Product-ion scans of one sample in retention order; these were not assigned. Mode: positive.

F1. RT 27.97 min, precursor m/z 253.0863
m_z = np.array([95.0846, 98.9826, 108.9253, 109.1000, 116.9666, 121.0996, 123.0795, 123.1149, 126.9352, 132.9612, 135.1149, 137.1303, 150.9539, 151.1463, 165.1599, 168.9820, 193.0007, 195.0335, 195.1013, 196.1665, 197.1191, 207.1308, 207.2076, 211.0286, 229.9207, 235.1638, 235.2010, 239.9162])
rel = np.array([15, 4, 58, 17, 49, 4, 4, 5, 10, 24, 6, 5, 16, 5, 5, 100, 15, 37, 4, 8, 5, 5, 6, 6, 43, 6, 9, 13])

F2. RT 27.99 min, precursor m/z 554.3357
m_z = np.array([91.0533, 104.1058, 117.0685, 129.0684, 131.0839, 133.0843, 184.0710, 185.0746, 186.0752, 199.1302, 207.1141, 221.1280, 311.2906, 451.2519, 496.0896])
rel = np.array([15, 7, 42, 10, 1, 2, 100, 31, 16, 29, 24, 1, 33, 2, 3])

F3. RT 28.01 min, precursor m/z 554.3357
m_z = np.array([117.1312, 129.0130, 183.9606, 185.0281, 186.1135, 199.2001, 207.0727, 219.1310, 221.0760, 225.1109, 233.0975, 235.1520, 311.2170, 325.1992, 369.3706, 413.2723, 415.2214, 441.1951, 451.3639, 469.0739, 494.3175, 495.4312, 496.3898, 509.4360, 518.0364, 519.2509, 536.3173, 537.3670])
rel = np.array([6, 4, 27, 11, 4, 7, 100, 2, 18, 2, 3, 5, 24, 9, 2, 2, 7, 9, 3, 2, 5, 2, 4, 2, 2, 36, 24, 20])

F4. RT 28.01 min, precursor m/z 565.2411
m_z = np.array([147.1153, 159.0784, 173.0787, 175.0132, 184.0719, 187.1085, 193.0385, 195.0328, 213.1615, 215.1402, 223.0491, 231.0754, 239.0436, 241.0593, 241.1909, 243.1707, 269.0462, 271.2022, 279.1110, 297.1224, 321.0245, 335.1730, 377.0870, 397.0549, 433.1500, 453.1174, 509.1783, 565.2404])
rel = np.array([3, 6, 1, 2, 1, 1, 3, 1, 4, 14, 26, 1, 5, 3, 1, 3, 1, 18, 21, 2, 4, 9, 10, 5, 2, 15, 20, 100])

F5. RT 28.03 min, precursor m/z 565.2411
m_z = np.array([159.0479, 215.0558, 223.0748, 241.2027, 271.1526, 279.0437, 309.1943, 320.9945, 335.1282, 371.0587, 377.0793, 392.2321, 393.3615, 397.0758, 453.1125, 477.1371, 480.5117, 505.2750, 507.4457, 509.1812, 510.5005, 546.4107, 547.3748, 548.3471])
rel = np.array([1, 5, 2, 5, 14, 7, 1, 1, 27, 9, 3, 2, 1, 1, 12, 2, 1, 2, 2, 100, 1, 3, 10, 6])

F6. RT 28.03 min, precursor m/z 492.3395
m_z = np.array([95.0845, 97.0999, 98.9832, 109.0999, 123.1146, 142.0243, 155.0084, 320.3273, 338.3376, 418.3028, 474.3283, 477.0589])
rel = np.array([1, 1, 1, 2, 1, 1, 4, 100, 36, 9, 5, 5])

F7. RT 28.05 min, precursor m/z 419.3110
m_z = np.array([94.0477, 111.0287, 117.0685, 132.1197, 135.1500, 149.0217, 149.0931, 155.9487, 167.0609, 227.7760, 234.1084, 265.2501, 295.7814, 333.0094, 383.3334, 385.2720, 407.2366])
rel = np.array([5, 5, 15, 4, 4, 100, 5, 5, 5, 4, 4, 6, 6, 4, 5, 4, 5])

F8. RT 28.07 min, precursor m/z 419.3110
m_z = np.array([70.9392, 127.0212, 148.9394, 221.1119, 247.2422, 265.2269, 275.0792, 289.1004, 292.2107, 293.1992, 297.1682, 307.1294, 317.0893, 321.1854, 334.0722, 335.1401, 353.3762, 359.2528, 361.1900, 363.3358, 374.1799, 375.3210, 377.2138, 383.1666, 401.2650, 402.1890, 403.1929, 410.3298])
rel = np.array([4, 36, 14, 3, 3, 12, 100, 6, 5, 39, 4, 5, 3, 3, 3, 6, 3, 8, 4, 7, 3, 3, 3, 10, 46, 17, 3, 3])

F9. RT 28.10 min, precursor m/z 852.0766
m_z = np.array([334.3119, 596.4728, 619.3235, 634.4377, 645.6810, 667.5338, 676.5521, 728.2992, 748.4980, 753.9174, 754.6265, 764.5702, 765.6025, 766.4639, 792.4305, 793.6202, 808.5370, 816.5117, 833.3314, 834.9569])
rel = np.array([1, 2, 2, 2, 2, 2, 1, 1, 1, 1, 3, 8, 6, 6, 6, 13, 2, 2, 4, 100])

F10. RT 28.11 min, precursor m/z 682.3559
m_z = np.array([97.1008, 133.0844, 175.0978, 177.1098, 184.0710, 226.2516, 256.7951, 260.8389, 353.1828, 393.0821, 525.1700, 580.8922, 581.2283, 637.2965])
rel = np.array([3, 15, 2, 3, 16, 2, 3, 2, 3, 4, 7, 2, 12, 100])

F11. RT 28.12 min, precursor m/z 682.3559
m_z = np.array([277.2586, 341.7813, 383.1797, 415.4376, 440.3806, 441.2649, 455.4307, 497.4570, 504.4369, 539.5239, 552.3329, 585.4606, 597.3155, 621.4489, 622.3373, 624.3126, 637.3074, 638.2257, 646.7202, 655.2589, 656.0957, 662.7051, 663.8771, 664.5258, 665.4827, 666.4778, 673.3640, 673.9785])
rel = np.array([3, 2, 3, 3, 2, 3, 2, 2, 2, 4, 3, 3, 9, 7, 2, 8, 100, 10, 2, 4, 2, 3, 7, 14, 46, 2, 8, 5])

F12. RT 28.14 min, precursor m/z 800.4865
m_z = np.array([184.0104, 208.8736, 414.3961, 452.3798, 504.5842, 516.2224, 587.3289, 610.3600, 615.7449, 617.6495, 646.4431, 660.3527, 663.3999, 670.5126, 695.3168, 697.2927, 700.2793, 702.7996, 713.3666, 715.2214, 727.2761, 740.6320, 741.4866, 742.5233, 764.3605, 768.5941, 782.5956, 800.4813])
rel = np.array([51, 15, 12, 10, 10, 14, 24, 9, 11, 15, 14, 9, 15, 13, 13, 11, 9, 11, 14, 36, 9, 10, 100, 9, 17, 27, 74, 93])

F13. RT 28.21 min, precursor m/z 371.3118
m_z = np.array([111.0947, 128.9845, 146.9977, 195.0974, 237.0807, 241.1267, 253.0878, 259.1343, 261.1479, 268.2802, 269.0456, 271.0747, 273.7147, 279.3033, 283.1536, 295.0914, 310.3665, 311.1857, 313.1931, 315.2538, 329.0371, 330.1155, 335.2628, 339.1676, 353.2492, 354.4110, 355.1795, 362.2702])
rel = np.array([4, 22, 21, 9, 1, 20, 1, 100, 2, 7, 2, 2, 1, 3, 2, 5, 5, 6, 2, 1, 38, 3, 1, 1, 83, 8, 28, 1])

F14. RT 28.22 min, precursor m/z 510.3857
m_z = np.array([104.1060, 124.9985, 167.9777, 184.0712, 449.2352, 510.3851])
rel = np.array([100, 4, 1, 19, 3, 44])

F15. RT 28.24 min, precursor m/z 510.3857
m_z = np.array([104.1259, 167.9537, 184.0844, 240.1507, 241.1703, 312.2416, 353.2613, 356.2419, 369.3303, 380.3744, 397.4240, 422.1981, 425.0275, 449.3070, 450.2093, 451.4610, 452.1358, 452.9886, 454.1071, 465.7193, 467.3528, 468.2129, 472.8788, 478.4298, 492.3739, 493.4877, 501.7939, 510.3917])
rel = np.array([53, 16, 16, 9, 7, 7, 5, 9, 5, 5, 7, 6, 10, 100, 17, 20, 9, 7, 6, 14, 7, 5, 7, 7, 51, 71, 15, 79])

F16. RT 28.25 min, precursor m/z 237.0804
m_z = np.array([116.9668, 134.9771, 152.9874, 195.0338, 227.9225, 237.0808])
rel = np.array([79, 10, 3, 100, 2, 7])

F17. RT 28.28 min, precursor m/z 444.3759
m_z = np.array([101.1303, 180.1626, 188.1323, 215.2535, 253.1787, 270.2450, 272.2736, 281.2310, 311.2426, 312.3798, 325.2997, 328.4026, 348.2503, 360.0629, 373.2354, 381.1534, 383.3673, 384.3304, 385.2161, 386.2437, 388.2443, 400.3146, 409.2985, 416.9920, 426.2977, 427.3313, 428.2414, 435.4641])
rel = np.array([1, 1, 2, 3, 2, 3, 1, 1, 100, 2, 7, 1, 2, 8, 2, 4, 4, 4, 8, 2, 5, 3, 2, 2, 15, 16, 3, 3])

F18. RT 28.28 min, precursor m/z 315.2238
m_z = np.array([91.0532, 117.0686, 138.9920, 147.0785, 173.2072, 187.0725, 187.1095, 199.1113, 212.9038, 227.1410, 257.8855, 269.1867, 274.9655, 315.2236])
rel = np.array([1, 10, 1, 1, 1, 1, 8, 1, 1, 1, 1, 2, 3, 100])

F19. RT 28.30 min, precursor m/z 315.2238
m_z = np.array([113.1187, 117.0887, 151.1668, 171.1406, 173.8060, 175.1648, 181.2169, 183.1058, 185.0579, 187.0675, 193.0866, 197.7953, 211.0318, 213.0577, 227.1661, 239.2014, 241.0999, 255.2833, 256.2868, 258.9204, 269.2598, 271.2261, 273.0380, 279.3098, 287.1254, 297.0839, 298.2542, 300.2077])
rel = np.array([6, 100, 9, 9, 7, 10, 12, 7, 8, 56, 9, 6, 5, 31, 5, 7, 34, 17, 5, 21, 48, 9, 18, 7, 12, 76, 25, 9])

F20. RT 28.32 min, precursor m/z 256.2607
m_z = np.array([97.9610, 111.1393, 120.8586, 124.1350, 125.0860, 127.0277, 143.1138, 157.1545, 161.0685, 169.1109, 171.0246, 173.1395, 174.9453, 179.0573, 181.9203, 183.1024, 196.1080, 197.2090, 198.0389, 203.1338, 209.1891, 215.0553, 220.1613, 221.1638, 221.8697, 238.1009, 239.0924, 240.2499])
rel = np.array([2, 3, 3, 2, 5, 2, 8, 6, 5, 2, 2, 4, 3, 3, 3, 4, 13, 6, 3, 28, 2, 3, 12, 76, 2, 77, 100, 2])

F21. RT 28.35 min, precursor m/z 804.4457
m_z = np.array([184.1292, 294.2742, 421.9488, 465.6924, 476.5594, 540.3416, 563.5544, 567.3065, 591.3177, 601.6105, 619.6517, 631.5403, 639.5222, 658.6764, 663.6738, 703.2812, 714.5256, 717.3621, 719.3037, 731.0022, 745.4402, 766.3713, 768.5695, 777.4291, 786.6110, 787.6007, 788.3734, 789.7585])
rel = np.array([100, 29, 21, 15, 11, 13, 12, 24, 43, 12, 31, 19, 22, 16, 16, 23, 15, 17, 39, 14, 65, 15, 22, 24, 56, 28, 28, 15])

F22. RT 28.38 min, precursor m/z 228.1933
m_z = np.array([95.1174, 109.1419, 111.1357, 115.1215, 129.0718, 151.0725, 175.1332, 193.1274, 210.1405, 211.1077])
rel = np.array([2, 2, 1, 1, 2, 2, 30, 79, 15, 100])

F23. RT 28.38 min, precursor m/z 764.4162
m_z = np.array([128.1054, 184.0711, 185.0746, 216.0973, 219.1715, 241.1537, 242.0758, 285.0812, 300.0919, 327.1637, 328.0864, 518.2549, 546.2501, 736.4196, 764.4155])
rel = np.array([1, 5, 1, 1, 9, 1, 2, 7, 2, 1, 13, 2, 36, 7, 100])

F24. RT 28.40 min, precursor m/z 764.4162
m_z = np.array([183.9998, 285.0360, 327.0792, 328.0070, 329.1652, 518.3580, 546.2311, 547.2512, 579.5265, 623.5193, 679.3542, 701.4304, 704.5021, 705.6036, 706.5424, 708.4071, 721.9260, 729.5574, 736.4100, 737.5095, 742.1682, 746.5385, 747.6139, 764.4219])
rel = np.array([2, 5, 2, 15, 2, 2, 100, 19, 6, 1, 1, 1, 1, 2, 1, 4, 1, 1, 22, 12, 1, 3, 2, 43])

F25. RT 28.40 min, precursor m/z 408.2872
m_z = np.array([93.0689, 95.0845, 97.1002, 107.0844, 109.1000, 111.1156, 119.0148, 119.0843, 121.0998, 123.1155, 133.0996, 135.1152, 136.0411, 137.1309, 147.1150, 148.0409, 149.1306, 161.1305, 163.1461, 175.1459, 177.1617, 189.1612, 191.1769, 203.1767, 205.1922, 217.1923, 273.2547, 408.2854])
rel = np.array([11, 34, 5, 19, 42, 4, 11, 5, 34, 31, 5, 27, 100, 15, 6, 5, 41, 7, 17, 5, 8, 6, 9, 7, 5, 8, 8, 12])

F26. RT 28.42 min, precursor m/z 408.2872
m_z = np.array([107.1166, 119.0981, 123.1289, 135.1051, 135.9628, 136.9541, 149.0842, 163.1500, 177.0788, 189.1792, 191.1369, 203.1416, 217.1982, 220.1941, 221.0794, 222.2034, 250.2233, 266.2362, 273.2255, 305.1533, 307.3087, 331.3126, 340.2761, 346.3291, 362.2475, 363.3033, 390.2941, 391.3333])
rel = np.array([9, 10, 11, 15, 100, 8, 25, 38, 24, 8, 22, 26, 37, 11, 24, 7, 23, 16, 89, 42, 12, 7, 9, 7, 23, 9, 11, 56])

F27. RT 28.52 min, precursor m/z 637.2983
m_z = np.array([147.1152, 184.0711, 185.0750, 239.0435, 295.1062, 337.0196, 353.1838, 393.0820, 449.1430, 469.1120, 525.1730, 581.2354, 637.2977])
rel = np.array([1, 8, 1, 1, 1, 6, 2, 15, 4, 4, 26, 71, 100])

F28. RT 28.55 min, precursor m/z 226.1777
m_z = np.array([107.1036, 149.0492, 163.1600, 167.2163, 173.0909, 180.1023, 190.0563, 191.0796, 198.0755, 208.0758, 209.0841, 210.0345])
rel = np.array([3, 2, 4, 2, 26, 1, 1, 33, 2, 100, 68, 2])

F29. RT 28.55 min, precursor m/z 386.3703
m_z = np.array([95.0846, 98.9450, 100.0385, 118.0848, 149.9617, 165.0657, 225.9640, 228.9299, 260.7148, 297.2771, 308.2896, 310.3065, 324.3217, 325.3256, 336.2853, 354.2962, 368.3107])
rel = np.array([1, 1, 2, 2, 2, 1, 1, 1, 1, 3, 4, 21, 11, 100, 2, 57, 17])

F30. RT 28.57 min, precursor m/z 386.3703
m_z = np.array([178.0931, 184.1415, 206.9865, 219.0216, 242.2336, 261.1902, 264.0192, 268.1330, 270.2680, 290.9693, 298.1765, 301.0919, 316.1955, 324.3578, 325.3013, 326.1911, 327.2524, 328.3643, 339.9466, 341.1824, 341.9366, 345.0911, 350.2001, 351.2041, 354.2477, 357.1045, 368.3334, 369.2293])
rel = np.array([1, 4, 1, 1, 2, 1, 1, 2, 3, 1, 3, 1, 1, 14, 84, 16, 1, 3, 1, 1, 2, 4, 2, 2, 79, 3, 100, 11])

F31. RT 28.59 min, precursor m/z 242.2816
m_z = np.array([110.1181, 114.9850, 118.1195, 123.1228, 125.0795, 139.0980, 141.8657, 143.0108, 154.1758, 168.1611, 169.1577, 170.1332, 175.1324, 178.1568, 182.1726, 183.0820, 189.1493, 199.8574, 206.1888, 207.2172, 210.1233, 212.1661, 224.1336, 225.1132])
rel = np.array([4, 1, 2, 3, 2, 5, 5, 4, 3, 4, 6, 4, 2, 1, 3, 5, 18, 2, 14, 9, 2, 5, 49, 100])

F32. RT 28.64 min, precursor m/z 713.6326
m_z = np.array([191.1117, 320.0983, 321.1707, 323.2857, 328.3307, 377.3279, 422.2048, 436.3077, 463.2177, 513.4491, 528.2278, 584.3881, 615.7394, 616.3795, 626.9611, 628.4108, 631.7370, 637.2245, 640.3196, 653.5355, 654.5468, 655.6062, 657.3790, 670.0909, 677.5664, 678.5712, 695.4413, 696.4088])
rel = np.array([3, 2, 9, 5, 6, 12, 4, 2, 6, 3, 7, 10, 4, 2, 2, 4, 2, 2, 21, 3, 3, 8, 7, 2, 3, 4, 19, 100])

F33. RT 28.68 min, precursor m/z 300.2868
m_z = np.array([141.9810, 158.2031, 196.2237, 199.0644, 200.0159, 214.9514, 216.1924, 220.0121, 224.1648, 226.0981, 227.1339, 229.1318, 238.1035, 240.0587, 241.0743, 244.2339, 255.2365, 258.0895, 265.2969, 282.2535, 283.1879, 285.9405])
rel = np.array([2, 2, 2, 5, 1, 2, 6, 1, 3, 3, 3, 2, 2, 6, 6, 2, 2, 2, 5, 35, 100, 2])

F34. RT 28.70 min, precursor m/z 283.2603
m_z = np.array([89.0621, 111.1186, 129.1071, 133.0559, 135.0993, 136.1369, 139.1641, 155.1747, 157.1759, 165.1591, 167.1998, 177.1545, 185.1236, 195.1235, 199.2109, 207.2546, 209.1348, 213.1168, 223.2616, 237.1392, 240.1781, 241.2078, 243.1102, 247.3117, 248.2616, 255.1971, 265.1541, 266.2603])
rel = np.array([2, 3, 3, 5, 2, 2, 3, 3, 5, 2, 1, 17, 9, 7, 12, 2, 5, 13, 3, 2, 2, 8, 1, 25, 8, 5, 100, 27])

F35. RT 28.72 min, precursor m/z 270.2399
m_z = np.array([95.0847, 97.1000, 109.1000, 133.0996, 158.1522, 175.1461, 179.0331, 181.0312, 193.1562, 211.1668, 211.9100, 227.9223, 228.1931, 229.1774, 229.9210, 230.9255, 239.9163, 252.9366, 270.2395])
rel = np.array([2, 2, 3, 1, 5, 10, 6, 6, 10, 6, 11, 2, 9, 1, 100, 3, 30, 2, 30])

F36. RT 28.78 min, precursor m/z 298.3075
m_z = np.array([130.1030, 137.1566, 151.9454, 155.1353, 156.1198, 193.1481, 199.1033, 200.0643, 207.0595, 212.2362, 220.2479, 235.0429, 238.1978, 239.2874, 240.1932, 242.2669, 244.2762, 249.2484, 255.1996, 262.2489, 263.1726, 264.1329, 270.2972, 273.8799, 280.1921, 281.2229])
rel = np.array([6, 19, 4, 5, 12, 13, 12, 7, 2, 23, 27, 5, 20, 37, 37, 13, 5, 21, 6, 23, 13, 9, 17, 2, 100, 75])

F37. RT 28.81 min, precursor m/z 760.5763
m_z = np.array([183.9988, 185.1158, 186.1096, 219.1758, 281.0376, 282.0203, 431.1667, 432.1049, 505.0665, 506.2569, 517.4435, 525.3881, 526.3800, 548.4724, 558.6870, 575.8896, 576.5228, 607.7386, 631.3351, 632.3953, 663.6603, 676.2758, 677.1895, 688.5026, 702.5140, 729.7401, 743.3444, 744.3885])
rel = np.array([100, 19, 2, 7, 2, 3, 2, 2, 5, 3, 2, 3, 3, 4, 5, 3, 11, 2, 3, 7, 3, 6, 2, 4, 5, 2, 16, 15])

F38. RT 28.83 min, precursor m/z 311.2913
m_z = np.array([149.0788, 153.1060, 163.1287, 166.9686, 175.9613, 177.2264, 179.1239, 181.0623, 193.2379, 199.2406, 203.1245, 204.9946, 209.0640, 219.0659, 233.2547, 248.0515, 251.1480, 253.2081, 265.2774, 269.1216, 275.2988, 276.1420, 279.2137, 282.3213, 283.2498, 293.2278, 294.2072, 302.9572])
rel = np.array([3, 3, 8, 6, 3, 3, 5, 4, 3, 4, 3, 7, 3, 5, 26, 3, 7, 4, 9, 3, 20, 5, 9, 5, 3, 100, 8, 5])

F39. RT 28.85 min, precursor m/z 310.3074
m_z = np.array([135.0534, 142.0841, 148.9309, 151.9584, 165.1428, 191.0887, 222.2563, 225.0070, 228.1976, 232.2074, 234.2876, 237.1414, 239.0341, 247.2373, 249.0978, 250.1881, 251.0939, 252.2104, 253.1407, 254.1627, 263.2238, 266.1695, 267.1559, 274.1367, 275.2913, 282.1841, 292.2475, 293.1839])
rel = np.array([7, 13, 6, 10, 12, 10, 7, 6, 5, 10, 7, 11, 6, 29, 17, 16, 20, 5, 6, 15, 6, 8, 7, 25, 20, 5, 100, 66])

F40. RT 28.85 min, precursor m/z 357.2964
m_z = np.array([95.0850, 115.0377, 125.0412, 133.0479, 170.2011, 187.1478, 209.9104, 227.9222, 230.0383, 233.2350, 237.9174, 265.9380, 267.9645, 279.8959, 279.9529, 287.0023, 298.8430, 311.2721, 316.8543, 317.8566, 326.8496, 339.2609, 339.3036])
rel = np.array([3, 37, 1, 2, 1, 2, 3, 14, 2, 2, 5, 5, 38, 2, 5, 7, 4, 2, 100, 5, 30, 3, 2])

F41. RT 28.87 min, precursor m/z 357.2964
m_z = np.array([112.0307, 113.1281, 115.0084, 133.0681, 177.1554, 183.0849, 227.1704, 245.1220, 256.0612, 259.1141, 261.2870, 267.0570, 269.2457, 271.7922, 283.2432, 285.0127, 293.3348, 296.1994, 297.1502, 299.0225, 300.2505, 313.2143, 314.2534, 321.1884, 325.2073, 329.2772, 339.1641, 340.2469])
rel = np.array([2, 13, 44, 23, 2, 1, 13, 100, 1, 3, 1, 2, 2, 3, 3, 1, 3, 6, 10, 2, 3, 3, 2, 3, 3, 1, 39, 10])

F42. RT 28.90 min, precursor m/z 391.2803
m_z = np.array([71.0432, 113.0626, 148.9639, 166.9727, 251.0023, 261.0910, 277.2466, 279.0782, 280.1339, 331.2468, 373.2395, 374.2911])
rel = np.array([10, 30, 85, 19, 4, 21, 1, 100, 2, 2, 8, 3])

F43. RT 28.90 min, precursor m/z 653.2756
m_z = np.array([99.0253, 184.0710, 329.0932, 369.1786, 385.1552, 409.0588, 447.1639, 465.1200, 485.0883, 541.1506, 597.2126, 653.2746])
rel = np.array([2, 1, 10, 6, 4, 7, 2, 1, 2, 39, 100, 71])

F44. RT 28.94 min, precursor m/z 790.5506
m_z = np.array([184.0413, 427.2916, 453.9270, 476.2409, 483.4883, 495.1151, 524.4359, 534.4418, 576.5237, 588.4629, 591.3541, 605.6192, 614.5980, 649.5366, 650.6785, 669.2925, 692.6720, 695.2871, 701.4728, 730.7577, 731.5739, 732.7122, 740.4504, 747.4777, 754.8320, 763.3541, 772.5968, 773.5254])
rel = np.array([3, 3, 5, 3, 3, 2, 2, 6, 2, 3, 5, 100, 3, 8, 2, 3, 4, 2, 3, 2, 16, 4, 2, 2, 4, 6, 65, 7])

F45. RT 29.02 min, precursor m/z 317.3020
m_z = np.array([57.0696, 75.0229, 88.9654, 93.0027, 107.1287, 141.0638, 153.1631, 155.1482, 165.1982, 168.0755, 169.0280, 211.1111, 223.2697, 257.1521, 271.2702, 275.1443, 276.0598, 281.2386, 289.2350, 299.2296, 300.3264])
rel = np.array([1, 28, 1, 100, 4, 2, 1, 1, 1, 1, 2, 2, 1, 2, 2, 3, 2, 1, 1, 92, 1])

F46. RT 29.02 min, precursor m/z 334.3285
m_z = np.array([95.0843, 106.8732, 109.0996, 121.0997, 123.1153, 164.9187, 198.1804, 218.1448, 221.1374, 299.2696, 316.3809, 317.2800])
rel = np.array([22, 9, 21, 11, 15, 13, 9, 10, 11, 13, 8, 100])

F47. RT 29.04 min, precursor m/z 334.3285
m_z = np.array([113.0202, 115.0468, 125.0255, 155.0087, 166.9986, 182.1705, 184.2261, 187.1776, 193.1399, 195.0759, 198.1386, 210.9258, 240.2524, 243.9092, 249.0780, 250.1921, 264.1954, 272.1129, 274.1288, 275.1089, 278.1880, 299.1975, 302.1678, 306.2307, 306.9690, 313.9972, 316.1221, 317.2388])
rel = np.array([2, 2, 1, 2, 2, 2, 1, 1, 2, 2, 3, 1, 1, 2, 2, 1, 7, 4, 2, 5, 4, 13, 1, 2, 2, 3, 21, 100])

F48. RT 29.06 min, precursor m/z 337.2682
m_z = np.array([109.0984, 123.0959, 125.1154, 139.1335, 163.9353, 165.0622, 177.1306, 199.0995, 213.0730, 225.1340, 227.2176, 239.2217, 246.9999, 248.7761, 261.2044, 263.2538, 264.0790, 277.8932, 279.0782, 284.2057, 290.2462, 291.3100, 294.2870, 301.1937, 305.3203, 319.2329, 320.2576, 322.2079])
rel = np.array([6, 5, 9, 10, 5, 23, 7, 6, 9, 5, 6, 13, 6, 9, 12, 15, 8, 13, 38, 5, 5, 22, 9, 32, 13, 100, 9, 6])

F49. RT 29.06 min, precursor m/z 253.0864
m_z = np.array([95.0843, 98.9829, 108.9253, 109.0997, 116.9666, 123.1154, 126.9352, 132.9615, 137.1305, 149.1303, 150.9537, 150.9717, 151.1464, 168.9819, 179.1403, 189.1616, 193.0001, 195.0335, 196.1663, 207.2079, 210.9423, 211.0282, 217.1926, 225.1803, 229.9207, 235.1650, 235.2019, 239.9159])
rel = np.array([7, 4, 42, 11, 32, 7, 11, 16, 5, 3, 15, 3, 4, 100, 3, 3, 19, 27, 4, 5, 3, 13, 6, 3, 44, 5, 10, 14])

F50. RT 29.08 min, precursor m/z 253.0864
m_z = np.array([59.0891, 85.1029, 103.0617, 121.1020, 123.0891, 139.1013, 141.0580, 143.0588, 146.8293, 150.9414, 165.1791, 169.0065, 175.0231, 177.1276, 179.1767, 181.1861, 183.1434, 193.0167, 195.0344, 197.1539, 207.2531, 211.0667, 217.2547, 219.0312, 225.2622, 230.0268, 235.1786, 236.2921])
rel = np.array([18, 3, 2, 2, 5, 6, 2, 2, 2, 2, 5, 5, 13, 11, 6, 3, 1, 43, 100, 7, 12, 86, 26, 3, 8, 2, 79, 11])

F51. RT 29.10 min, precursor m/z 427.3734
m_z = np.array([94.1220, 95.0843, 101.0586, 105.0322, 111.0428, 126.9653, 128.9513, 129.0531, 131.1021, 133.8605, 143.0030, 147.0632, 160.9431, 169.1857, 269.2079, 324.3214, 334.0795, 409.2958, 409.3389])
rel = np.array([2, 2, 48, 2, 100, 2, 2, 64, 2, 2, 2, 6, 2, 2, 6, 3, 3, 2, 2])

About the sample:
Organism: Homo sapiens
MS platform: LTQ Orbitrap Velos
Sample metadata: strain: Calu-3; time: 36 h; treatment: pandemic H1N1 influenza virus (Cal04); extract: MPLEx chloroform/methanol, organic phase (lipids); material: cultured lung cells, lipid extract; method: lipidomics LC-MS/MS, positive mode, C18 column, LTQ Orbitrap Velos
Title: Human Calu-3 cell lipidome response to H1N1
Keywords: omics, lipidomics, H7N9
